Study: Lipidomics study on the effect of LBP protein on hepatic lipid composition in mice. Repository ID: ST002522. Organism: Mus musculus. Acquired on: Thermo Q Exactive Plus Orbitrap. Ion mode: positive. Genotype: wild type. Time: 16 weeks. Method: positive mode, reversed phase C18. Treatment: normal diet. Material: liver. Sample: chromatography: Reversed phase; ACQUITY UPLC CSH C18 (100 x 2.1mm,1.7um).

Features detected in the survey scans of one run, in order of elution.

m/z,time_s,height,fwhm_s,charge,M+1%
469.4064,1127,2.5e5,137,-,-
610.5438,1127,2.2e5,173,-,-
257.2121,1127,1.1e5,46,-,-
640.5892,1127,1.0e5,23,-,-
254.2488,1127,9.5e4,25,-,-
244.1553,1127,9.2e4,8,-,-
446.3494,1129,1.3e5,15,-,-
226.1810,1129,1.0e5,34,-,-
614.5388,1129,1.0e5,28,-,-
914.7070,1129,9.9e4,22,-,-
803.7036,1129,9.3e4,12,-,-
255.1236,1130,1.2e5,74,-,-
489.4000,1130,1.1e5,26,-,-
408.3698,1130,9.0e4,14,-,-
439.3822,1131,1.3e5,25,-,-
257.2678,1131,1.2e5,115,-,-
981.2832,1131,1.2e5,54,-,-
296.2594,1131,1.2e5,38,-,-
216.0690,1131,1.0e5,15,-,-
235.2067,1133,4.0e5,171,-,-
301.5488,1133,2.5e5,31,-,-
960.8995,1133,1.4e5,118,-,-
225.1858,1133,1.0e5,120,-,-
265.1445,1133,1.0e5,64,-,-
277.1808,1133,9.2e4,10,-,-
603.5381,1133,8.7e4,23,-,-
1105.0882,1134,4.7e5,4,-,-
207.1389,1134,1.5e5,133,-,-
221.1181,1134,1.3e5,150,-,-
976.9319,1134,1.3e5,20,-,-
897.8616,1134,1.2e5,23,-,-
925.8932,1134,1.2e5,35,-,-
327.0093,1134,1.2e5,53,-,-
946.8833,1134,1.0e5,56,-,-
243.1966,1134,1.0e5,27,-,-
571.4636,1134,9.9e4,10,-,-
367.2486,1134,9.2e4,18,-,-
476.3082,1134,8.7e4,22,-,-
360.2757,1134,8.2e4,18,-,-
440.4120,1134,8.1e4,14,-,-
219.9584,1134,7.5e4,15,-,-
338.3429,1135,3.2e5,159,-,-
303.1304,1135,2.5e5,118,-,-
565.9138,1135,1.3e5,115,-,-
411.3485,1135,1.2e5,7,-,-
331.1617,1137,5.3e5,145,-,-
281.2486,1137,5.2e5,174,-,-
765.5810,1137,3.5e5,150,-,-
225.2102,1137,2.5e5,135,-,-
478.3912,1137,2.0e5,72,-,-
221.1911,1137,1.3e5,108,-,-
275.2786,1137,1.2e5,6,-,-
263.1652,1137,1.2e5,138,-,-
447.3495,1137,1.2e5,71,-,-
272.2595,1137,8.9e4,10,-,-
260.1504,1137,8.4e4,16,-,-
897.7190,1137,8.4e4,16,-,-
452.3965,1138,2.2e5,149,-,-
342.1927,1138,1.4e5,115,-,-
270.0438,1138,1.1e5,41,-,-
312.2630,1138,1.0e5,35,-,-
544.4236,1138,9.2e4,26,-,-
588.4770,1138,8.8e4,7,-,-
294.1498,1139,2.2e5,158,-,-
331.2854,1139,1.5e5,166,-,-
441.3742,1139,1.4e5,101,-,-
427.3801,1139,1.0e5,35,-,-
427.3072,1139,9.6e4,26,-,-
207.1753,1139,8.7e4,14,-,-
223.2066,1139,8.0e4,15,-,-
317.1461,1141,4.6e5,123,-,-
283.2643,1141,2.5e5,120,-,-
873.7794,1141,1.1e5,22,-,-
378.9794,1141,8.8e4,10,-,-
656.5857,1142,1.5e5,156,-,-
492.4071,1142,1.3e5,61,-,-
658.5139,1142,1.2e5,38,-,-
379.0151,1142,1.1e5,93,-,-
297.1707,1142,1.0e5,29,-,-
483.4106,1142,9.7e4,12,-,-
549.4909,1142,8.3e4,14,-,-
219.1388,1142,7.7e4,15,-,-
751.5653,1143,2.3e5,111,-,-
420.9906,1143,1.2e5,19,-,-
344.2446,1143,9.8e4,12,-,-
313.2174,1143,8.7e4,18,-,-
957.8559,1143,8.6e4,12,-,-
245.1758,1143,8.5e4,12,-,-
279.1602,1145,6.7e5,174,-,-
408.3701,1145,1.4e5,19,-,-
358.2600,1145,1.1e5,100,-,-
840.7962,1145,1.1e5,15,-,-
688.5949,1145,9.3e4,8,-,-
488.3607,1146,1.2e5,82,-,-
219.1754,1146,8.4e4,18,-,-
441.3227,1148,9.9e4,11,-,-
392.2893,1149,3.2e5,151,-,-
872.7753,1149,2.7e5,105,-,-
249.1495,1149,1.2e5,68,-,-
264.1969,1149,1.1e5,30,-,-
489.4001,1149,9.8e4,81,-,-
247.1702,1149,8.6e4,14,-,-
828.7171,1149,8.0e4,12,-,-
301.5441,1150,2.2e5,31,-,-
476.3606,1150,1.1e5,18,-,-
220.0403,1150,9.7e4,16,-,-
227.2072,1150,9.6e4,23,-,-
1008.6594,1150,8.5e4,31,-,-
467.3753,1150,8.4e4,26,-,-
486.3816,1150,7.8e4,10,-,-
468.3918,1152,2.3e5,165,-,-
446.3495,1152,9.6e4,38,-,-
204.1240,1152,9.5e4,8,-,-
383.2806,1152,9.2e4,33,-,-
1056.3023,1152,8.4e4,7,-,-
606.5568,1152,7.9e4,18,-,-
852.8821,1153,1.3e5,7,-,-
766.5840,1153,1.0e5,19,-,-
371.3172,1153,8.6e4,19,-,-
397.2970,1153,8.3e4,20,-,-
229.1809,1153,7.9e4,11,-,-
380.3386,1153,7.9e4,14,-,-
359.3171,1153,7.4e4,14,-,-
316.2494,1154,1.1e5,40,-,-
546.4388,1154,9.2e4,27,-,-
681.4880,1154,8.2e4,15,-,-
263.2015,1156,1.6e5,121,-,-
277.1809,1156,9.9e4,46,-,-
295.1545,1156,9.3e4,22,-,-
231.1237,1157,2.1e5,174,-,-
341.1971,1157,7.8e4,10,-,-
323.2592,1157,7.7e4,8,-,-
575.5059,1159,1.1e5,64,-,-
1636.4667,1159,9.5e4,8,-,-
537.1684,1159,8.6e4,55,-,-
275.2787,1159,7.4e4,10,-,-
909.7899,1160,8.1e4,11,-,-
500.3970,1161,1.1e5,18,-,-
283.1765,1161,1.0e5,10,-,-
549.4908,1161,8.9e4,11,-,-
355.3413,1161,8.6e4,20,-,-
321.2431,1161,7.4e4,20,-,-
251.2380,1163,1.0e5,91,-,-
323.1864,1163,9.5e4,49,-,-
603.5377,1163,9.3e4,16,-,-
639.5784,1163,9.0e4,15,-,-
272.2595,1163,8.9e4,8,-,-
280.2645,1164,2.5e5,160,-,-
640.5548,1164,1.2e5,56,-,-
207.1753,1164,1.0e5,19,-,-
828.7170,1164,1.0e5,19,-,-
230.1400,1164,1.0e5,12,-,-
227.1651,1164,9.6e4,51,-,-
411.3485,1164,9.6e4,14,-,-
273.2072,1164,7.9e4,10,-,-
208.1341,1164,7.8e4,23,-,-
569.9083,1165,9.1e4,26,-,-
300.2180,1165,8.5e4,55,-,-
455.3898,1167,2.8e5,135,-,-
261.0668,1167,1.5e5,26,-,-
544.4235,1167,8.4e4,26,-,-
385.3381,1168,1.1e5,44,-,-
933.8690,1168,1.0e5,34,-,-
844.7470,1168,1.0e5,20,-,-
264.1969,1168,9.5e4,36,-,-
907.2641,1168,8.6e4,26,1,87
584.5277,1169,1.6e5,63,-,-
367.2487,1169,1.0e5,26,-,-
213.1858,1169,9.3e4,8,-,-
339.2540,1169,9.2e4,41,-,-
688.5947,1169,9.0e4,10,-,-
408.3697,1169,8.8e4,8,-,-
205.1232,1169,8.8e4,48,-,-
293.1759,1169,8.7e4,18,-,-
246.2437,1169,7.6e4,8,-,-
280.1636,1171,1.4e5,124,-,-
327.2906,1171,1.2e5,111,-,-
233.2274,1171,1.1e5,42,-,-
928.8251,1171,1.1e5,26,-,-
233.1546,1171,8.9e4,20,-,-
232.0624,1171,8.7e4,12,-,-
251.1288,1171,8.4e4,15,-,-
384.3494,1171,7.7e4,27,-,-
296.2595,1172,1.1e5,45,-,-
432.3338,1172,1.0e5,59,-,-
505.3945,1172,1.0e5,29,-,-
404.3023,1172,8.9e4,12,-,-
455.3385,1172,8.8e4,18,-,-
901.8087,1173,1.2e5,45,-,-
313.2021,1173,1.0e5,23,-,-
486.3809,1173,7.7e4,18,-,-
316.2494,1175,1.1e5,21,-,-
380.3385,1175,9.0e4,12,-,-
275.2784,1175,8.0e4,7,-,-
239.2259,1176,3.9e5,139,-,-
462.3444,1176,1.1e5,19,-,-
492.4070,1176,1.1e5,67,-,-
640.5893,1176,1.0e5,52,-,-
216.0691,1179,1.0e5,30,-,-
294.1248,1179,8.5e4,41,-,-
